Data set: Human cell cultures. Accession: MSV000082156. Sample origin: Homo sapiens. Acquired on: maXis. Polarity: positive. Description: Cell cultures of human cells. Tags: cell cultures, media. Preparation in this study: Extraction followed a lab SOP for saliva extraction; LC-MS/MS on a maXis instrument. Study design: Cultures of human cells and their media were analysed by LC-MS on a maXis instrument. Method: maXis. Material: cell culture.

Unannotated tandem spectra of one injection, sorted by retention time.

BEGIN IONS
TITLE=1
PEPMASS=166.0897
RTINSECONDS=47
77.9436 4
103.0566 12
120.0819 100
121.0874 8
132.0554 4
149.0589 5
166.0876 82
END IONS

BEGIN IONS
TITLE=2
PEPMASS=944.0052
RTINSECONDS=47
242.1031 86
264.0851 100
650.0438 56
669.9861 60
682.0180 62
696.0231 81
787.1003 87
791.7924 97
833.4713 76
838.0182 33
845.1280 47
863.5327 17
902.6796 37
END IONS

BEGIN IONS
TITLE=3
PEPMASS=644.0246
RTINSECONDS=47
231.9831 70
242.1013 91
275.9538 52
306.8606 100
324.9295 60
352.9819 98
394.0049 52
454.9644 22
477.1709 75
515.9237 39
541.2399 90
END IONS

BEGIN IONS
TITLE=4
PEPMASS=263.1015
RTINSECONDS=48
84.9643 5
122.0721 4
149.0849 7
162.0428 6
164.9146 4
195.0630 6
199.0941 5
202.1140 4
217.0724 5
221.9794 4
222.0643 5
232.0761 7
253.9902 5
261.1423 5
263.0995 100
END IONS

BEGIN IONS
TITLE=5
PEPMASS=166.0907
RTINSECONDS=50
103.0561 19
120.0505 3
120.0822 100
121.0852 7
125.0879 4
131.0459 5
135.0391 5
149.0207 5
149.0913 4
END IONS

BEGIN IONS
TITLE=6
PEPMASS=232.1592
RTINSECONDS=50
85.0316 7
131.9730 10
134.0079 2
149.0498 2
173.0824 19
174.0915 7
175.0432 6
186.1172 7
232.1575 100
END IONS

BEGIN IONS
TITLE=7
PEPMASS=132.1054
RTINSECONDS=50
86.0982 55
90.9470 6
103.0540 6
115.0897 9
132.1024 100
END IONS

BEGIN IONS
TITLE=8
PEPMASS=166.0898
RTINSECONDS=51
103.0551 16
117.1355 8
120.0811 100
121.0841 7
150.0697 5
END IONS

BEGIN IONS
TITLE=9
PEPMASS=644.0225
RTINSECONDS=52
191.0677 30
226.0222 28
228.0830 32
295.0970 100
362.0956 29
373.9969 39
415.0815 45
442.1378 41
442.9458 54
473.1041 37
520.8400 41
END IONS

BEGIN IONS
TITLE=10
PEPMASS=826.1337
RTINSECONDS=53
188.0710 16
189.0712 3
205.0956 30
206.1069 4
267.9430 3
289.9120 3
316.9432 2
370.9557 3
476.0097 5
477.9930 5
540.0020 6
541.0120 5
564.9206 2
622.0288 100
622.1627 2
623.0257 11
644.0082 4
END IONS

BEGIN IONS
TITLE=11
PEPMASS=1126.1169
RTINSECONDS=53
132.0875 3
146.0643 5
175.1220 3
188.0715 75
189.0739 11
191.0492 3
205.0979 100
206.1014 20
243.0547 2
249.0625 5
341.9348 2
411.9260 3
543.9374 2
615.2192 3
677.9540 2
679.0095 3
718.0314 3
790.0125 3
922.0104 48
923.0156 11
923.9950 5
1024.5386 3
END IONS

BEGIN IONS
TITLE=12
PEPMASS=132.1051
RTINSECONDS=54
86.0980 55
115.0569 3
132.1053 100
END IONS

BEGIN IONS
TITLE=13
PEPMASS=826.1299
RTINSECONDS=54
188.0739 20
189.0760 2
204.0581 2
205.0995 42
206.1021 9
393.9598 2
477.9836 3
540.0062 5
622.0303 100
623.0309 11
END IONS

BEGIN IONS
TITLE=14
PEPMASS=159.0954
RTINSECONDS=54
132.0844 25
159.0933 100
END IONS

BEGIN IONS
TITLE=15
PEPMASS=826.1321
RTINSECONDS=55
160.0780 2
188.0718 18
189.0770 4
205.0982 29
227.0826 3
289.9371 3
309.9441 3
349.9588 4
402.8961 2
475.9953 6
535.9935 2
540.0121 3
558.0427 2
622.0336 100
623.0333 15
END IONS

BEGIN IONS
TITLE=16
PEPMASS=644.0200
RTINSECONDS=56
175.0397 64
227.0860 63
249.0547 91
251.9960 56
262.8755 29
295.0970 100
301.0884 43
358.0582 29
409.1937 21
425.1193 39
475.0768 55
546.1191 61
608.9297 50
614.1363 36
633.1382 35
END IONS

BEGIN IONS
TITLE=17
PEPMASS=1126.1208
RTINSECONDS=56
159.0900 6
170.0651 2
175.0355 3
188.0708 72
189.0755 7
205.0980 100
206.1003 19
252.9257 2
300.8419 2
677.9788 4
922.0139 26
923.0154 9
924.0103 2
943.9921 3
976.9959 2
END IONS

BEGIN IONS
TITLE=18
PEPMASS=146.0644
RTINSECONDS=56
110.0097 54
117.9563 33
118.0626 100
118.1308 13
128.9516 52
130.0529 59
END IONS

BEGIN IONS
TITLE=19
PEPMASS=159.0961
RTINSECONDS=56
97.9677 9
117.0573 17
132.0784 12
140.9527 10
141.9672 17
142.0613 15
159.0949 100
END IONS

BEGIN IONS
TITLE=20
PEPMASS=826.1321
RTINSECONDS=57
188.0720 17
205.0973 28
206.1006 6
247.9356 2
289.9484 3
292.9303 2
393.9710 3
413.9750 4
455.9726 2
477.9923 3
540.0129 5
558.0046 3
621.9050 2
622.0278 100
623.0316 17
624.0352 2
624.0544 2
END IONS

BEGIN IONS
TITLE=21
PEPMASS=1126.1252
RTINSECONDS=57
132.0782 2
141.0643 2
159.0960 5
170.0662 3
188.0707 62
189.0720 10
205.0978 100
206.1028 13
210.0545 2
290.3201 3
509.9821 2
655.1093 3
673.0419 2
677.9648 3
789.9868 3
922.0092 44
923.0112 8
923.1075 2
943.3289 3
END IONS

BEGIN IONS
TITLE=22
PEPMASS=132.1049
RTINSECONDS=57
86.0976 43
93.8656 1
113.0771 5
113.9722 4
132.1034 100
END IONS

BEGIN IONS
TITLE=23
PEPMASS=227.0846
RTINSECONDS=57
96.0087 59
140.9962 43
145.0942 42
209.1460 53
210.0478 100
212.0502 56
221.9476 9
END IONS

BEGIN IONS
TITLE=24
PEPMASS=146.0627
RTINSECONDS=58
100.1082 5
118.0637 15
130.0542 14
146.0629 100
END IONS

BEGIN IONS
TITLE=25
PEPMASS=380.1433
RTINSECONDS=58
86.0650 23
111.0622 20
112.0578 17
130.0650 19
130.0857 27
158.0796 24
159.0952 19
176.0892 83
204.0923 19
212.0351 46
230.0547 35
232.1514 18
246.1225 30
247.0997 19
249.0594 28
263.1496 100
274.1330 27
299.9838 18
319.1148 19
343.1313 34
343.6554 40
373.1563 25
END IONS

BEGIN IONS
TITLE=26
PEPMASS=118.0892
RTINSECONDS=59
108.9564 14
118.0872 100
END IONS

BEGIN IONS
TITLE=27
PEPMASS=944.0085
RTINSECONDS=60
321.1587 16
390.9834 3
459.0704 7
472.0384 8
482.9551 7
513.9260 14
540.0209 9
551.9809 10
594.0456 10
596.5607 18
622.0249 14
633.8356 10
644.0062 10
699.1770 9
759.1686 10
768.6997 11
774.9501 6
776.9414 9
910.2467 8
922.0522 15
944.0031 100
END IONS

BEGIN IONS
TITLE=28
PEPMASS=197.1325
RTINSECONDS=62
116.9831 79
135.8893 53
179.0735 83
190.9704 100
END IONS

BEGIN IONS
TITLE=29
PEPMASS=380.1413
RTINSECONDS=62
99.0286 16
111.0732 14
140.0777 19
153.9887 14
158.0817 19
176.0924 100
177.1048 25
190.0529 43
202.0758 15
205.0922 14
206.1017 14
212.0526 19
214.1414 20
230.0526 15
249.0535 21
263.1500 64
264.1573 23
266.1028 35
282.1345 18
343.1423 41
343.6562 36
349.7826 16
END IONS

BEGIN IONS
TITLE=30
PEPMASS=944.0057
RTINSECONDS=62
227.0775 7
243.0582 7
295.0965 9
309.1674 7
356.0166 8
384.9788 14
403.3836 4
407.1426 5
440.0174 3
535.8907 9
588.1562 9
600.1711 9
621.1874 7
670.9568 7
753.9631 9
824.9337 9
888.9014 11
904.1575 5
916.2577 8
943.9937 100
END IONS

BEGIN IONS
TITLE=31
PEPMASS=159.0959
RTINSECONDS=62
97.9750 19
113.0576 13
118.0679 9
132.0831 21
141.9608 30
143.0785 17
159.0920 100
END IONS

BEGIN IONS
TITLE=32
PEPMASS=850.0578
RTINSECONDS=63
175.9882 8
188.0675 8
205.0993 10
227.0777 20
244.9548 6
265.0203 8
296.1487 8
359.9349 7
377.1122 7
563.8981 6
563.9699 9
622.0649 7
627.1630 9
644.0110 9
651.7707 7
661.0071 7
675.9635 9
732.1162 7
797.0566 9
808.0012 100
809.0123 9
810.0204 8
END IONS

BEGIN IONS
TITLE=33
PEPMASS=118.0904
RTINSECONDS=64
118.0653 39
118.0876 100
118.1290 9
END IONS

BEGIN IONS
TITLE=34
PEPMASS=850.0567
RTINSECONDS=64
206.1059 11
227.0827 47
234.9596 14
236.9553 15
256.9637 11
317.9589 12
339.0316 21
405.0622 11
409.1836 12
451.9673 23
536.8508 14
545.1150 15
563.9556 14
582.2625 12
583.9500 13
594.0237 17
705.2186 11
722.0297 18
807.9961 100
808.9876 34
809.0629 15
850.0486 39
END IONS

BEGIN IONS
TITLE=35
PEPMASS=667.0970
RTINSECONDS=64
130.0616 7
159.0893 6
204.0954 5
227.0754 7
228.0840 6
246.9147 7
289.9440 7
291.0124 6
349.9675 6
351.9722 7
355.0023 7
448.0691 7
464.1184 7
465.1272 7
477.9857 15
537.0167 6
539.8954 7
558.0189 5
622.0299 100
622.1012 7
623.0319 18
624.0260 5
END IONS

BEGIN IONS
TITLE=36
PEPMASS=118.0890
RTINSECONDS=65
99.9212 2
115.9598 10
118.0879 100
END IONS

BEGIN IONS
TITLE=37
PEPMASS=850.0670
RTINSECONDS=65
147.0736 9
227.0799 16
243.1067 12
284.0434 10
299.8479 10
321.0607 9
337.9474 10
403.1069 12
431.9475 18
451.9533 12
452.7508 9
472.9265 10
534.1147 11
545.9936 9
644.0516 9
648.2072 8
672.9234 8
763.8317 9
806.8253 8
808.0059 100
808.9969 17
850.0554 35
END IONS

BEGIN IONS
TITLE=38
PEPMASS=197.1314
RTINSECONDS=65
127.0104 34
130.0845 29
134.0980 53
135.1040 28
181.1212 11
197.1297 100
END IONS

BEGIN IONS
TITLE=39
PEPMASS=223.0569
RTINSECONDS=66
148.0508 40
166.0812 18
177.9943 36
179.0792 30
181.0729 18
200.9694 55
223.0535 100
END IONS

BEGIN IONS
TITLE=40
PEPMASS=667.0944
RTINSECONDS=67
158.9160 8
205.1173 6
232.9280 8
288.9301 7
289.9450 11
414.0002 9
415.9852 6
450.0784 8
457.9638 8
464.1143 10
477.9783 6
489.8463 8
514.8930 7
540.0039 7
551.1418 9
558.0441 9
602.0326 8
621.9656 15
622.0365 100
623.0155 8
625.0352 7
634.0599 6
END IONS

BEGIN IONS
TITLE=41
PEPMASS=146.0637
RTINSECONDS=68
109.1065 20
118.0653 96
119.0732 15
127.0432 17
128.9889 13
144.0795 5
146.0618 100
END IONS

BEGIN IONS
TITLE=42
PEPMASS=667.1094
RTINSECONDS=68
160.0752 7
164.9240 9
188.0765 8
205.0966 6
212.9011 8
227.9292 5
287.9616 11
296.9425 5
331.9636 7
380.9643 5
412.0058 7
457.9890 4
465.1138 6
490.0605 6
497.0095 4
514.1655 6
537.0287 3
540.0098 7
583.0563 6
622.0333 100
623.0415 14
END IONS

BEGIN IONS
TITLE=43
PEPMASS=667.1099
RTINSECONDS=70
188.0742 11
245.9326 12
279.0613 15
352.9539 16
393.9659 10
409.2094 6
433.9987 7
435.9733 9
476.9406 6
477.9619 8
558.0169 22
622.0332 100
622.9731 3
623.0515 16
630.0143 13
END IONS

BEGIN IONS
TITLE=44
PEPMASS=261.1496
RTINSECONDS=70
91.0626 62
101.0814 88
113.9691 62
118.0886 83
128.9531 55
146.9659 94
175.0367 55
243.0313 96
245.1416 100
END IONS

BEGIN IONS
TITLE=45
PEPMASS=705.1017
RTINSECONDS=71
84.0841 100
188.0723 55
227.0815 21
251.9826 44
279.9659 34
294.9807 24
298.9988 19
310.0182 19
314.9825 17
352.9571 13
381.0004 38
402.1068 12
463.0829 23
499.0874 17
501.0921 18
502.0867 21
525.1576 32
569.0067 20
573.2338 19
587.0469 22
622.0259 23
644.0250 31
END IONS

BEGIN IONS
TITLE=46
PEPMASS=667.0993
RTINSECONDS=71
188.0703 8
205.0962 9
215.0099 8
243.0567 10
260.9557 12
291.2116 12
317.9850 8
329.9643 25
394.9724 8
396.9465 13
409.2003 10
411.9812 8
415.9902 15
455.9800 10
463.0970 11
464.1359 10
466.1096 9
540.0042 17
541.0091 8
622.0330 100
623.0421 8
625.0370 9
END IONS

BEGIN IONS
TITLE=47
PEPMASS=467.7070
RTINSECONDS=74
99.0454 4
151.0508 23
168.0758 10
177.1085 20
186.0845 14
188.0657 23
221.0338 12
227.9779 15
246.1181 13
260.9347 4
261.1461 4
263.1329 13
265.0609 18
268.9076 6
374.4187 4
407.1850 22
458.6936 100
459.1787 16
459.7934 4
460.0883 11
460.3105 8
460.6811 18
END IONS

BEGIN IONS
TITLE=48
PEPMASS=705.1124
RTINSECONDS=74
84.0831 100
194.0529 10
223.9532 10
249.0624 9
294.9911 12
340.9987 8
384.9884 9
390.1741 10
408.8580 9
457.0336 4
501.0712 8
603.2070 5
622.0726 6
623.0362 14
643.9672 10
644.0374 6
698.0579 7
END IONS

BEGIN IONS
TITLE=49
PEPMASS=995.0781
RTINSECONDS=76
164.9174 9
175.0391 10
249.0663 14
339.9432 9
377.1313 11
442.8089 10
499.8376 9
546.9161 6
552.9843 7
565.9723 9
571.9578 11
628.8157 7
677.9662 10
680.8394 12
789.9945 6
790.9957 12
904.8790 8
922.0093 100
923.0286 19
923.1456 6
924.0076 11
960.9033 6
END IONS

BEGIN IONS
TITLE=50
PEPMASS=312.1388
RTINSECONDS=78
94.0655 14
99.0453 56
99.1154 19
101.0237 15
114.0367 18
127.0432 21
160.0411 100
176.0727 33
176.0939 70
186.0823 17
217.0728 15
220.0460 17
221.1180 41
229.0900 20
242.1169 18
245.1410 34
246.1178 30
247.1262 15
263.1493 53
292.1341 18
299.1234 19
312.1420 20
END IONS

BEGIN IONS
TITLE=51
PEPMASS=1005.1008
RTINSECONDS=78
84.0826 100
203.0520 40
228.0840 29
265.1432 49
435.7650 19
501.8126 8
634.9831 38
698.6020 29
705.6573 24
708.1856 5
735.9410 25
750.6254 18
788.6052 41
922.0330 18
989.0598 15
END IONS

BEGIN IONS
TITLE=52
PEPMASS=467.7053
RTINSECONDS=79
176.0893 17
218.1015 19
226.0070 21
262.0985 10
302.0472 26
321.1376 26
324.9832 35
338.1399 12
370.0109 38
407.2000 22
414.4284 7
422.1786 29
425.2269 9
443.0695 10
445.2100 22
458.7072 100
459.1905 44
459.3265 9
459.6843 64
459.9798 5
END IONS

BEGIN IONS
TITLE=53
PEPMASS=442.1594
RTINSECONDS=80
113.0499 33
237.0358 21
262.8936 25
266.8567 24
295.0925 100
296.1123 61
313.0466 27
314.0925 35
346.9581 28
352.2120 32
363.9544 29
397.9384 38
425.2907 25
425.4691 5
END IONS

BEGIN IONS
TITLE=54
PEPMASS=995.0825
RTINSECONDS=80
223.0952 7
300.8504 9
380.0025 9
433.9468 4
473.7327 8
523.9587 11
565.9519 5
574.7952 4
605.7091 5
605.8203 6
677.9736 9
777.9133 6
789.9964 20
791.0048 5
826.7900 6
868.7290 4
894.6218 4
921.8043 4
922.0137 100
922.9945 11
923.0311 15
924.0294 14
END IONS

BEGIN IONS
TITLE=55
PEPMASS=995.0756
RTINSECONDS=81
330.9547 10
342.9193 9
347.0724 3
361.9401 11
557.9905 3
563.9622 14
566.9537 11
631.3180 7
674.0101 6
784.9647 3
804.9598 4
851.4534 8
857.8177 6
872.3277 8
872.6937 7
913.8972 7
922.0079 100
923.0500 13
923.2957 3
923.9095 3
924.0282 8
937.7090 5
END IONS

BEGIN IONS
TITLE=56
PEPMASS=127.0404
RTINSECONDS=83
99.0077 27
107.9366 14
127.0434 100
END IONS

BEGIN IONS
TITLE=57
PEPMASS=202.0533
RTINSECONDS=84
107.0844 100
125.0964 46
130.0302 78
141.9575 50
169.9882 45
182.9648 58
184.0685 63
185.0811 41
202.0539 60
END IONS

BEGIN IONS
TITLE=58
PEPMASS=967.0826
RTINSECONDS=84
143.0333 20
256.9763 20
293.1379 10
400.7737 20
410.1122 9
433.9473 13
453.9495 17
458.7472 16
540.7153 16
669.8309 21
760.9702 8
787.0494 13
789.9936 15
811.0540 12
836.7499 7
843.5402 4
916.7076 5
918.0088 16
922.0173 100
922.9500 9
922.9974 11
END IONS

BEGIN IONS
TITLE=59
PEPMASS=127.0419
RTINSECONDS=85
83.0878 17
90.9547 27
127.0421 100
END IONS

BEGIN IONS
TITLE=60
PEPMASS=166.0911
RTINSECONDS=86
95.0856 25
120.0821 100
121.1024 6
132.9783 24
147.9682 19
148.9732 30
166.0945 43
END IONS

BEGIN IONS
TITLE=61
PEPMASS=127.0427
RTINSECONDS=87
125.9638 11
126.0510 7
126.0946 13
127.0409 100
END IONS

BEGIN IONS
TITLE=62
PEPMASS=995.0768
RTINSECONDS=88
147.1156 11
180.0623 12
290.1003 8
468.1140 8
504.8494 7
565.9755 9
602.0620 8
622.0453 6
639.8796 5
677.9650 14
719.4935 8
789.9884 24
829.3077 11
839.0790 10
842.6858 7
843.6132 7
903.1895 7
922.0016 100
922.9973 18
923.0341 14
923.0933 6
924.0143 18
END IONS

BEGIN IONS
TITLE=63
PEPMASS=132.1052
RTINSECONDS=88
86.0966 100
100.0109 6
113.9647 20
132.1012 59
END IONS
